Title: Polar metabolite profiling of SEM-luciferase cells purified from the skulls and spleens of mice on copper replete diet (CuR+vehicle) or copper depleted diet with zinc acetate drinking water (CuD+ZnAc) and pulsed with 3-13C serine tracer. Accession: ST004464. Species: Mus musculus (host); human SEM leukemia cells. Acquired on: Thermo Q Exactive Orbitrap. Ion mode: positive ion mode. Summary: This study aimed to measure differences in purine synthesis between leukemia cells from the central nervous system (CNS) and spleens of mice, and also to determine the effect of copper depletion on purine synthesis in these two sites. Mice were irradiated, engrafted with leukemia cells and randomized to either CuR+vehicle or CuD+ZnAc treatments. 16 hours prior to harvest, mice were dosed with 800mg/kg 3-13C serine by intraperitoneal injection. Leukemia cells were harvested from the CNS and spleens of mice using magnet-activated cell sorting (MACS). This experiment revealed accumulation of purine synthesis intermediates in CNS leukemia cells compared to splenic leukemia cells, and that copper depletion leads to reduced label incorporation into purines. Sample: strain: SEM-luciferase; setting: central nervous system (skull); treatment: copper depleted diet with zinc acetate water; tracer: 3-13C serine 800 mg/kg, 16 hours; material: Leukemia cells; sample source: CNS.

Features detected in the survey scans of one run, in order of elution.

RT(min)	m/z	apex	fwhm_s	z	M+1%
4.27	150.057	3.8e5	6	-	-
4.27	90.107	2.0e5	75	-	-
4.27	204.140	1.9e5	10	-	-
4.27	381.151	1.7e5	14	-	-
4.27	217.068	1.3e5	11	-	-
4.29	144.101	1.0e6	31	-	-
4.29	185.091	2.1e5	40	-	-
4.29	413.758	2.0e5	23	-	-
4.29	380.945	2.0e5	39	-	-
4.29	84.044	1.5e5	23	-	-
4.29	150.112	1.1e5	8	-	-
4.31	129.104	1.2e6	7	-	-
4.31	85.028	6.2e5	11	-	-
4.31	171.076	4.0e5	32	-	-
4.31	204.042	3.2e5	21	-	-
4.31	529.043	2.9e5	34	-	-
4.31	204.105	2.1e5	8	-	-
4.31	198.086	1.2e5	7	-	-
4.33	204.111	1.1e6	17	-	-
4.33	89.997	8.7e5	75	-	-
4.33	89.995	7.1e5	70	-	-
4.33	379.953	3.8e5	50	-	-
4.33	132.060	2.0e5	25	-	-
4.33	144.174	1.7e5	13	-	-
4.33	258.162	1.4e5	7	-	-
4.33	238.085	1.1e5	14	-	-
4.35	132.096	6.1e5	16	-	-
4.35	204.134	4.3e5	22	-	-
4.35	145.049	3.4e5	19	-	-
4.35	133.107	1.7e5	18	-	-
4.35	132.065	1.6e5	9	-	-
4.35	168.065	1.4e5	10	-	-
4.37	134.106	5.1e5	38	-	-
4.37	173.091	3.8e5	23	-	-
4.37	133.098	3.5e5	33	-	-
4.37	144.065	3.4e5	45	-	-
4.37	242.170	2.2e5	18	-	-
4.37	186.112	1.2e5	6	-	-
4.39	129.104	1.3e6	11	-	-
4.39	205.119	5.2e5	22	-	-
4.39	227.099	2.5e5	16	-	-
4.39	256.257	2.5e5	85	-	-
4.39	156.065	2.2e5	42	-	-
4.39	182.080	2.0e5	16	-	-
4.39	414.209	1.9e5	58	-	-
4.39	557.161	1.8e5	21	-	-
4.39	202.179	1.7e5	17	-	-
4.39	202.118	1.6e5	8	-	-
4.39	90.217	1.3e5	58	-	-
4.41	202.070	8.3e5	15	-	-
4.41	328.096	2.1e5	52	-	-
4.41	138.054	1.9e5	69	-	-
4.41	217.115	1.8e5	25	-	-
4.43	255.037	1.0e6	6	-	-
4.43	85.028	6.0e5	13	-	-
4.43	173.128	5.0e5	23	-	-
4.43	136.111	2.0e5	24	-	-
4.44	345.071	5.4e5	8	-	-
4.44	114.054	2.6e5	23	-	-
4.44	204.137	2.4e5	9	-	-
4.44	271.030	2.1e5	8	-	-
4.44	136.075	2.0e5	15	-	-
4.44	407.162	1.7e5	13	-	-
4.44	156.076	1.7e5	10	-	-
4.44	142.049	1.5e5	10	-	-
4.44	354.988	1.3e5	7	-	-
4.46	253.098	1.1e6	173	-	-
4.46	204.112	9.9e5	21	-	-
4.46	209.090	7.4e5	19	-	-
4.46	398.955	5.8e5	11	-	-
4.46	141.065	4.2e5	26	-	-
4.46	266.081	3.3e5	9	-	-
4.46	201.051	2.5e5	8	-	-
4.46	151.096	1.9e5	22	-	-
4.46	201.086	1.8e5	9	-	-
4.46	748.583	1.8e5	30	-	-
4.46	159.157	1.5e5	37	-	-
4.48	528.040	1.2e6	38	-	-
4.48	192.086	4.8e5	21	-	-
4.48	250.068	2.9e5	25	-	-
4.48	204.045	2.5e5	14	-	-
4.48	203.102	2.2e5	7	-	-
4.48	167.081	2.2e5	16	-	-
4.48	102.091	2.2e5	29	-	-
4.50	337.017	1.2e6	16	-	-
4.50	228.095	8.3e5	10	-	-
4.50	132.105	5.2e5	36	-	-
4.50	420.127	3.9e5	15	-	-
4.50	496.310	3.0e5	19	-	-
4.50	319.006	2.6e5	15	-	-
4.50	73.076	2.6e5	11	-	-
4.50	171.185	2.5e5	17	-	-
4.50	350.994	2.2e5	17	-	-
4.50	221.089	2.0e5	9	-	-
4.50	138.121	1.8e5	29	-	-
4.50	271.087	1.4e5	14	-	-
4.50	164.070	1.3e5	13	-	-
4.52	148.060	1.3e6	38	-	-
4.52	162.075	8.8e5	18	-	-
4.52	420.933	7.9e5	16	-	-
4.52	830.876	6.1e5	22	-	-
4.52	564.325	4.3e5	18	-	-
4.52	435.913	4.3e5	29	-	-
4.52	524.337	3.6e5	10	-	-
4.52	161.037	3.5e5	32	-	-
4.52	192.065	2.8e5	13	-	-
4.52	577.380	2.8e5	19	-	-
4.52	284.089	2.5e5	14	-	-
4.52	204.201	2.4e5	7	-	-
4.52	832.874	2.4e5	7	-	-
4.52	217.094	2.1e5	14	-	-
4.52	354.971	1.9e5	30	-	-
4.52	862.599	1.8e5	10	-	-
4.52	138.091	1.8e5	9	-	-
4.52	740.488	1.5e5	19	-	-
4.52	755.544	1.3e5	15	-	-
4.52	90.658	1.3e5	23	-	-
4.54	560.012	1.1e6	19	-	-
4.54	132.106	6.1e5	37	-	-
4.54	419.292	5.3e5	88	-	-
4.54	177.057	4.0e5	22	-	-
4.54	227.136	2.6e5	26	-	-
4.54	706.560	2.5e5	8	-	-
4.54	368.406	2.3e5	14	-	-
4.54	267.076	2.1e5	11	-	-
4.54	222.094	1.6e5	18	-	-
4.54	473.980	1.6e5	14	-	-
4.54	846.411	1.5e5	9	-	-
4.56	118.078	1.2e6	7	-	-
4.56	248.143	9.0e5	16	-	-
4.56	90.547	4.8e5	32	-	-
4.56	132.097	4.5e5	13	-	-
4.56	608.350	4.2e5	17	-	-
4.56	436.906	3.7e5	17	-	-
4.56	90.546	3.6e5	30	-	-
4.56	708.455	3.5e5	39	-	-
4.56	652.377	3.4e5	13	-	-
4.56	122.071	3.3e5	11	-	-
4.56	400.320	2.7e5	13	-	-
4.56	780.557	2.5e5	7	-	-
4.56	256.169	2.0e5	40	-	-
4.56	560.293	2.0e5	11	-	-
4.56	461.181	1.9e5	38	-	-
4.56	840.613	1.8e5	14	-	-
4.58	193.154	1.4e6	13	-	-
4.58	118.079	1.4e6	14	-	-
4.58	520.299	5.6e5	17	-	-
4.58	300.190	4.5e5	47	-	-
4.58	413.119	3.8e5	25	-	-
4.58	815.433	2.8e5	5	-	-
4.58	251.179	2.7e5	37	-	-
4.58	702.505	2.5e5	30	-	-
4.58	207.015	2.3e5	48	-	-
4.58	269.080	2.2e5	23	-	-
4.58	231.093	2.2e5	10	-	-
4.58	731.572	2.0e5	11	-	-
4.60	194.084	1.0e6	16	-	-
4.60	138.115	8.1e5	33	-	-
4.60	118.073	6.8e5	10	-	-
4.60	604.319	2.9e5	19	-	-
4.60	193.001	2.6e5	10	-	-
4.60	771.576	2.4e5	18	-	-
4.60	332.317	2.2e5	31	-	-
4.60	192.137	2.2e5	29	-	-
4.60	556.408	1.7e5	11	-	-
4.60	212.210	1.6e5	11	-	-
4.62	118.095	8.3e5	6	-	-
4.62	432.255	6.5e5	18	-	-
4.62	846.875	3.3e5	30	-	-
4.62	742.504	2.9e5	17	-	-
4.62	489.332	2.5e5	14	-	-
4.62	132.142	2.3e5	31	-	-
4.62	87.623	2.1e5	45	-	-
4.62	98.096	1.7e5	6	-	-
4.62	246.063	1.2e5	5	-	-
4.64	561.016	4.0e5	15	-	-
4.64	134.108	2.1e5	32	-	-
4.64	156.042	2.1e5	15	-	-
4.65	830.426	4.8e5	15	-	-
4.65	112.075	2.8e5	15	-	-
4.65	364.971	2.7e5	46	-	-
4.65	614.450	2.2e5	173	-	-
4.65	355.323	1.5e5	7	-	-
4.67	118.094	1.3e6	15	-	-
4.67	118.102	7.8e5	14	-	-
4.67	476.277	6.3e5	16	-	-
4.67	466.878	4.9e5	29	-	-
4.67	73.076	4.7e5	3	-	-
4.67	112.086	4.1e5	6	-	-
4.67	136.039	3.4e5	130	-	-
4.67	117.946	2.8e5	21	-	-
4.67	752.485	2.3e5	36	-	-
4.67	472.246	2.0e5	9	-	-
4.67	90.659	1.7e5	15	-	-
4.69	118.104	5.7e5	18	-	-
4.69	303.064	2.8e5	13	-	-
4.69	118.116	2.8e5	9	-	-
4.69	91.713	2.5e5	40	-	-
4.69	621.406	2.0e5	47	-	-
4.71	85.076	1.2e6	10	-	-
4.71	245.059	1.0e6	27	-	-
4.71	424.340	2.9e5	15	-	-
4.71	477.921	2.9e5	37	-	-
4.71	506.223	1.6e5	14	-	-
4.73	76.075	5.4e5	7	-	-
4.73	845.411	4.4e5	55	-	-
4.73	533.354	2.7e5	37	-	-
4.73	285.048	1.9e5	9	-	-
4.73	174.127	1.4e5	9	-	-
4.75	102.054	1.1e6	39	-	-
4.75	344.211	6.3e5	25	-	-
4.75	577.379	3.1e5	21	-	-
4.75	468.360	2.5e5	38	-	-
4.75	192.159	1.9e5	23	-	-
4.77	158.190	3.0e5	32	-	-
4.77	204.116	2.6e5	17	-	-
4.77	102.066	2.1e5	21	-	-
4.79	283.165	3.8e5	27	-	-
4.79	121.093	3.5e5	23	-	-
4.79	136.021	2.8e5	30	-	-
4.79	846.413	1.9e5	10	-	-
4.79	420.296	1.9e5	17	-	-
4.79	269.203	1.7e5	6	-	-
4.81	200.175	4.5e5	19	-	-
4.81	254.102	2.7e5	50	-	-
4.81	456.891	2.3e5	11	-	-
4.81	658.474	2.1e5	24	-	-
4.81	247.160	2.1e5	61	-	-
4.81	796.510	1.8e5	9	-	-
4.81	831.429	1.7e5	52	-	-
4.81	180.101	1.6e5	9	-	-
4.83	118.096	6.7e5	13	-	-
4.83	353.308	2.2e5	56	-	-
4.83	512.382	2.1e5	6	-	-
4.83	75.055	2.1e5	26	-	-
4.83	718.505	1.9e5	17	-	-
4.83	95.060	1.8e5	24	-	-
4.85	119.092	5.3e5	22	-	-
4.85	84.063	1.1e5	10	-	-
4.86	118.065	9.5e5	9	-	-
4.86	118.106	3.3e5	18	-	-
4.86	152.070	2.3e5	22	-	-
4.86	113.071	2.2e5	21	-	-
4.86	380.318	1.6e5	7	-	-
4.88	112.086	1.4e6	8	-	-
4.88	239.144	9.6e5	36	-	-
4.88	118.095	8.4e5	17	-	-
4.88	97.076	6.4e5	7	-	-
4.88	73.076	5.5e5	6	-	-
4.88	838.883	5.2e5	13	-	-
4.88	106.048	4.1e5	21	-	-
4.88	153.057	4.0e5	26	-	-
4.88	151.096	2.9e5	13	-	-
4.88	143.072	2.7e5	24	-	-
4.88	853.863	2.5e5	19	1	49
4.88	261.123	2.5e5	29	-	-
4.88	103.054	2.3e5	29	-	-
4.88	452.903	2.1e5	46	-	-
4.88	310.099	2.0e5	34	-	-
4.88	305.145	2.0e5	18	-	-
4.88	156.068	1.8e5	10	-	-
4.90	150.051	8.1e5	13	-	-
4.90	621.406	3.2e5	9	-	-
4.90	147.063	3.0e5	22	-	-
4.90	188.061	2.9e5	16	-	-
4.90	350.310	2.9e5	61	-	-
4.90	839.604	2.4e5	10	-	-
4.90	192.137	2.4e5	36	-	-
4.90	545.996	2.1e5	19	-	-
4.90	267.187	1.8e5	19	-	-
4.90	719.543	1.6e5	5	-	-
4.90	234.144	1.2e5	10	-	-
4.92	88.075	1.5e6	19	-	-
4.92	144.080	1.4e6	21	-	-
4.92	150.063	6.4e5	23	-	-
4.92	129.104	4.1e5	44	-	-
4.92	118.097	3.5e5	8	-	-
4.92	118.070	2.9e5	5	-	-
4.92	120.044	2.6e5	16	-	-
4.92	150.008	2.5e5	23	-	-
4.92	118.109	2.4e5	7	-	-
4.92	189.067	2.0e5	19	-	-
4.92	601.035	1.9e5	23	-	-
4.92	115.054	1.8e5	14	-	-
4.92	216.193	1.7e5	26	-	-
4.92	203.061	1.6e5	41	-	-
4.92	217.115	1.6e5	11	-	-
4.92	489.331	1.6e5	61	-	-
4.92	772.554	1.5e5	21	-	-
4.92	158.082	1.3e5	11	-	-
4.94	216.131	1.3e6	23	-	-
4.94	199.107	1.2e6	21	-	-
4.94	844.407	7.4e5	69	-	-
4.94	129.102	6.9e5	17	-	-
4.94	132.080	6.2e5	19	-	-
4.94	87.026	3.1e5	19	-	-
4.94	396.177	2.7e5	46	-	-
4.94	381.152	2.4e5	22	-	-
4.94	747.539	2.3e5	18	-	-
4.94	756.523	2.0e5	5	-	-
4.94	419.091	1.9e5	23	-	-
4.94	770.532	1.9e5	34	-	-
4.94	119.068	1.8e5	9	-	-
4.94	140.044	1.4e5	14	-	-
4.96	150.106	2.7e5	22	-	-
4.96	813.652	2.0e5	32	-	-
4.96	227.076	1.5e5	10	-	-
4.96	89.115	1.2e5	9	-	-
4.98	151.057	9.1e5	19	-	-
4.98	150.064	8.0e5	17	-	-
4.98	118.052	7.4e5	8	-	-
4.98	130.064	3.2e5	8	-	-
4.98	150.108	2.1e5	18	-	-
4.98	370.312	2.0e5	19	-	-
4.98	215.128	1.5e5	15	-	-
4.98	227.136	1.4e5	15	-	-
4.98	186.148	1.3e5	14	-	-
5.00	118.065	9.7e5	19	-	-
5.00	166.052	7.1e5	25	-	-
5.00	109.063	5.7e5	22	-	-
5.00	527.401	1.5e5	7	-	-
5.00	262.157	1.3e5	17	-	-
5.02	159.091	1.3e6	23	1	11
5.02	155.068	5.0e5	19	-	-
5.02	206.093	2.8e5	13	-	-
5.02	577.968	2.8e5	26	-	-
5.02	117.057	2.6e5	18	-	-
5.02	115.021	2.4e5	15	-	-
5.02	512.382	2.1e5	10	-	-
5.02	403.096	1.9e5	49	-	-
5.02	571.993	1.9e5	25	-	-
5.02	816.611	1.7e5	13	-	-
5.02	294.106	1.6e5	16	-	-
5.02	175.147	1.4e5	29	-	-
5.02	337.315	1.3e5	14	-	-
5.04	119.083	8.7e5	9	-	-
5.04	237.191	5.6e5	75	-	-
5.04	170.059	5.3e5	24	-	-
5.04	151.055	4.2e5	26	-	-
5.04	134.031	2.9e5	17	-	-
5.04	157.133	2.4e5	10	-	-
5.04	198.148	2.4e5	50	-	-
5.04	506.224	2.2e5	40	-	-
5.04	798.600	2.1e5	46	-	-
5.04	366.281	2.0e5	34	-	-
5.04	650.434	2.0e5	57	-	-
5.04	290.259	2.0e5	47	-	-
5.04	368.406	1.9e5	31	-	-
5.04	380.318	1.7e5	38	-	-
5.04	753.488	1.7e5	15	-	-
5.04	210.183	1.2e5	17	-	-
5.06	158.067	4.9e5	23	-	-
5.06	203.102	3.1e5	18	-	-
5.06	766.503	1.6e5	33	-	-
5.06	72.049	1.3e5	53	-	-
5.07	633.007	1.9e5	14	-	-
5.07	860.401	1.8e5	17	-	-
5.07	245.188	1.6e5	43	-	-
5.07	148.042	1.5e5	13	-	-
5.07	333.285	1.3e5	7	-	-
5.09	150.066	3.5e5	14	-	-
5.09	814.431	2.9e5	68	-	-
5.09	260.178	1.9e5	26	-	-
5.09	227.099	1.9e5	31	-	-
5.09	150.026	1.7e5	72	-	-
5.09	813.943	1.6e5	8	-	-
5.11	368.297	2.5e5	36	-	-
5.11	812.473	1.8e5	8	-	-
5.11	280.153	1.8e5	37	-	-
5.11	133.079	1.8e5	22	-	-
5.11	180.101	1.6e5	10	-	-
5.11	253.000	1.6e5	10	-	-
5.11	115.050	1.5e5	10	-	-
5.11	556.408	1.4e5	30	-	-
5.11	831.879	1.4e5	11	-	-
5.11	238.085	1.4e5	9	-	-
5.13	204.131	4.4e5	23	-	-
5.13	858.402	2.8e5	28	1	51
5.13	326.994	1.7e5	18	-	-
5.13	332.317	1.6e5	23	-	-
5.13	658.475	1.6e5	51	-	-
5.13	109.101	1.2e5	26	-	-
5.13	780.558	1.1e5	9	-	-
5.15	157.169	6.4e5	26	-	-
5.15	269.203	1.7e5	49	-	-
5.15	158.083	1.5e5	8	-	-
5.15	188.175	1.4e5	14	-	-
5.15	336.296	1.1e5	17	-	-
5.17	371.209	2.3e5	32	-	-
5.17	171.076	1.1e5	36	-	-
5.19	421.313	1.2e5	24	-	-
5.21	138.054	7.7e5	40	-	-
5.21	156.065	1.5e5	36	-	-
5.23	516.004	1.3e5	21	-	-
5.23	196.096	1.1e5	53	-	-
5.25	222.094	9.7e5	49	-	-
5.25	112.050	9.6e5	22	-	-
5.25	228.228	1.6e5	53	-	-
5.25	180.101	1.3e5	41	-	-
5.25	188.127	1.2e5	41	-	-
